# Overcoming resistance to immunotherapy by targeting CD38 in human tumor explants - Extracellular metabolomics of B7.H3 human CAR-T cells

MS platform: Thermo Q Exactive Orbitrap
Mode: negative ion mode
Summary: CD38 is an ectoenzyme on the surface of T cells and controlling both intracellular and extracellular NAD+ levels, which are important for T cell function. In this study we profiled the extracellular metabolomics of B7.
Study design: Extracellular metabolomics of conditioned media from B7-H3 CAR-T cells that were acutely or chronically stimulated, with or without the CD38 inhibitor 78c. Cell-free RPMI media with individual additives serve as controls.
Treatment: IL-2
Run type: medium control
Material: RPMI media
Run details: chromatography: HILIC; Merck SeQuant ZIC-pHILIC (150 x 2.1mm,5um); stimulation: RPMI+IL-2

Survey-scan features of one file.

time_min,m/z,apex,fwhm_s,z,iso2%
8.64,471.078,9.7e5,10,-,-
8.64,507.054,8.6e5,8,1,59
8.64,470.082,8.3e5,8,-,-
8.64,216.050,6.9e5,17,-,-
8.64,449.029,6.4e5,6,-,-
8.64,200.020,5.1e5,9,-,-
8.64,156.030,4.3e5,8,-,-
8.64,360.011,4.1e5,14,-,-
8.64,300.039,2.0e5,7,-,-
8.66,318.010,2.0e6,14,-,-
8.66,309.045,1.8e6,10,-,-
8.66,282.033,1.1e6,14,-,-
8.66,228.064,8.2e5,16,-,-
8.66,268.800,8.2e5,9,-,-
8.66,96.922,7.1e5,17,-,-
8.66,150.886,5.4e5,9,-,-
8.66,506.058,4.1e5,10,-,-
8.66,551.104,3.1e5,10,-,-
8.66,103.040,2.4e5,5,-,-
8.68,130.889,1.0e6,10,-,-
8.68,245.077,6.6e5,12,-,-
8.68,203.103,4.5e5,9,-,-
8.68,190.072,4.2e5,10,-,-
8.68,158.993,3.6e5,7,-,-
8.68,157.014,3.1e5,7,-,-
8.70,145.006,1.4e6,14,-,-
8.70,292.103,4.8e5,10,-,-
8.70,261.072,3.1e5,8,-,-
8.70,144.038,2.5e5,6,-,-
8.72,144.969,4.4e5,9,-,-
8.72,320.061,3.0e5,7,-,-
8.74,291.035,1.4e6,9,-,-
8.74,128.892,9.4e5,13,-,-
8.74,269.087,5.0e5,8,-,-
8.74,395.096,4.5e5,7,-,-
8.74,132.886,4.2e5,13,-,-
8.74,152.883,3.7e5,12,-,-
8.74,97.029,2.5e5,6,-,-
8.76,290.088,2.0e6,15,-,-
8.76,129.055,9.9e5,29,-,-
8.76,214.012,7.2e5,6,-,-
8.76,210.931,6.9e5,13,-,-
8.76,232.924,5.8e5,7,-,-
8.76,359.119,3.3e5,7,-,-
8.78,332.066,1.3e6,11,-,-
8.78,326.064,1.2e6,13,-,-
8.78,285.025,8.7e5,15,-,-
8.78,162.842,8.4e5,7,-,-
8.78,160.025,7.0e5,28,-,-
8.78,405.078,6.0e5,23,-,-
8.78,402.085,5.7e5,18,-,-
8.78,108.902,4.9e5,17,-,-
8.80,208.934,2.1e6,8,-,-
8.80,275.053,1.4e6,20,-,-
8.80,361.006,1.2e6,17,-,-
8.80,198.982,1.1e6,8,-,-
8.80,214.049,1.1e6,17,-,-
8.80,293.010,1.1e6,14,-,-
8.80,222.991,9.6e5,14,-,-
8.80,233.043,9.0e5,10,-,-
8.80,164.839,6.8e5,5,-,-
8.82,323.062,2.2e6,31,-,-
8.82,199.019,1.5e6,18,-,-
8.82,857.351,1.3e6,10,2,-
8.82,201.040,1.3e6,14,-,-
8.82,237.061,9.2e5,17,-,-
8.82,175.044,7.8e5,13,-,-
8.82,170.045,5.2e5,9,-,-
8.82,158.046,5.0e5,13,-,-
8.82,235.040,4.3e5,9,-,-
8.82,489.247,4.1e5,9,-,-
8.84,164.012,2.1e6,11,-,-
8.84,215.115,2.0e6,14,-,-
8.84,112.999,1.7e6,13,-,-
8.84,187.024,1.5e6,8,-,-
8.84,801.834,1.3e6,11,2,-
8.84,116.035,1.1e6,16,-,-
8.84,363.037,9.9e5,10,-,-
8.84,280.049,9.9e5,10,-,-
8.84,234.061,9.0e5,17,-,-
8.84,142.051,8.8e5,50,-,-
8.84,241.029,7.8e5,13,-,-
8.84,755.978,7.4e5,6,-,-
8.84,114.019,7.4e5,15,-,-
8.84,128.039,7.1e5,10,-,-
8.84,217.114,7.0e5,11,-,-
8.84,154.998,4.3e5,25,-,-
8.86,291.071,1.7e6,7,-,-
8.86,212.020,1.7e6,13,-,-
8.86,391.032,9.3e5,6,-,-
8.86,178.051,8.3e5,18,-,-
8.86,72.943,8.2e5,13,-,-
8.86,214.017,7.2e5,7,-,-
8.86,216.943,6.7e5,13,-,-
8.86,70.946,6.5e5,14,-,-
8.86,183.006,5.0e5,14,-,-
8.86,383.046,4.9e5,7,-,-
8.86,366.120,4.5e5,16,-,-
8.87,228.993,1.5e6,10,-,-
8.87,123.061,1.3e6,11,-,-
8.87,74.024,7.6e5,15,-,-
8.87,166.038,7.2e5,9,-,-
8.87,110.072,7.1e5,14,-,-
8.87,102.019,7.0e5,16,-,-
8.87,190.039,6.6e5,9,-,-
8.87,275.040,6.2e5,25,-,-
8.87,160.061,4.8e5,38,-,-
8.87,138.019,4.6e5,15,-,-
8.87,130.957,4.2e5,14,-,-
8.89,158.082,2.0e6,14,-,-
8.89,192.066,1.7e6,10,-,-
8.89,242.051,1.3e6,13,-,-
8.89,334.125,1.2e6,8,-,-
8.89,217.015,1.0e6,13,-,-
8.89,231.050,9.9e5,10,-,-
8.89,237.124,9.6e5,17,-,-
8.89,155.011,9.2e5,20,-,-
8.89,534.217,8.0e5,13,3,-
8.89,112.015,7.8e5,16,-,-
8.89,166.009,6.3e5,13,-,-
8.89,151.026,6.2e5,11,-,-
8.89,110.899,3.8e5,18,-,-
8.91,292.071,2.1e6,9,-,-
8.91,242.079,2.0e6,9,-,-
8.91,88.004,1.9e6,18,-,-
8.91,174.045,1.7e6,9,-,-
8.91,305.051,1.5e6,30,-,-
8.91,176.042,1.2e6,7,-,-
8.91,155.059,1.1e6,15,-,-
8.91,263.096,1.0e6,13,-,-
8.91,194.049,9.9e5,10,-,-
8.91,306.100,6.5e5,6,-,-
8.91,137.035,6.3e5,11,-,-
8.91,362.089,5.3e5,7,-,-
8.91,145.050,5.0e5,14,-,-
8.91,91.740,3.9e5,40,-,-
8.93,294.082,2.0e6,13,-,-
8.93,403.081,1.8e6,22,-,-
8.93,439.148,1.8e6,13,-,-
8.93,166.027,1.7e6,9,-,-
8.93,555.155,1.1e6,13,-,-
8.93,201.017,8.1e5,7,-,-
8.93,168.024,7.7e5,8,-,-
8.93,84.951,6.9e5,18,-,-
8.93,294.069,6.7e5,11,-,-
8.93,108.902,4.6e5,7,-,-
8.95,179.019,9.1e5,14,-,-
8.95,320.006,7.6e5,8,-,-
8.97,84.009,1.2e6,25,-,-
8.97,162.077,8.4e5,9,-,-
8.97,316.026,7.6e5,15,-,-
8.97,148.044,5.4e5,10,-,-
8.99,112.051,1.3e6,15,-,-
8.99,391.088,1.1e6,16,-,-
8.99,112.040,9.0e5,18,-,-
8.99,164.983,8.3e5,11,-,-
8.99,310.125,8.1e5,9,-,-
8.99,116.972,6.4e5,11,-,-
8.99,88.012,4.4e5,16,-,-
9.01,197.807,1.8e6,10,-,-
9.01,222.998,1.8e6,9,-,-
9.01,309.063,1.7e6,9,-,-
9.01,345.104,1.6e6,9,-,-
9.01,116.071,1.4e6,84,-,-
9.01,364.056,1.2e6,9,-,-
9.01,335.042,1.2e6,10,-,-
9.01,195.810,1.2e6,11,-,-
9.01,164.071,1.1e6,30,-,-
9.01,336.062,1.1e6,9,-,-
9.01,387.059,8.4e5,10,-,-
9.01,172.061,8.2e5,11,-,-
9.01,199.804,7.7e5,9,-,-
9.01,431.067,4.5e5,16,-,-
9.01,122.061,3.4e5,18,-,-
9.03,383.099,2.3e6,11,-,-
9.03,307.114,2.1e6,13,-,-
9.03,331.088,1.2e6,7,-,-
9.03,264.072,1.0e6,15,-,-
9.03,92.047,9.6e5,8,-,-
9.03,320.062,6.2e5,13,-,-
9.03,311.061,5.8e5,9,-,-
9.03,373.044,5.7e5,9,-,-
9.03,89.043,5.5e5,9,-,-
9.03,180.066,4.2e5,33,-,-
9.03,88.274,4.0e5,9,-,-
9.03,217.082,3.5e5,10,-,-
9.03,173.045,3.1e5,22,-,-
9.03,121.050,2.7e5,28,-,-
9.05,527.122,2.1e6,7,1,-
9.05,540.141,2.1e6,16,-,-
9.05,97.029,1.1e6,6,-,-
9.05,368.088,9.6e5,6,-,-
9.05,382.103,8.1e5,10,-,-
9.05,191.037,6.7e5,11,-,-
9.05,268.103,4.9e5,6,-,-
9.05,177.040,4.7e5,23,-,-
9.05,224.995,4.7e5,8,-,-
9.05,351.092,3.6e5,14,-,-
9.05,268.067,2.9e5,9,-,-
9.07,532.155,1.9e6,10,-,-
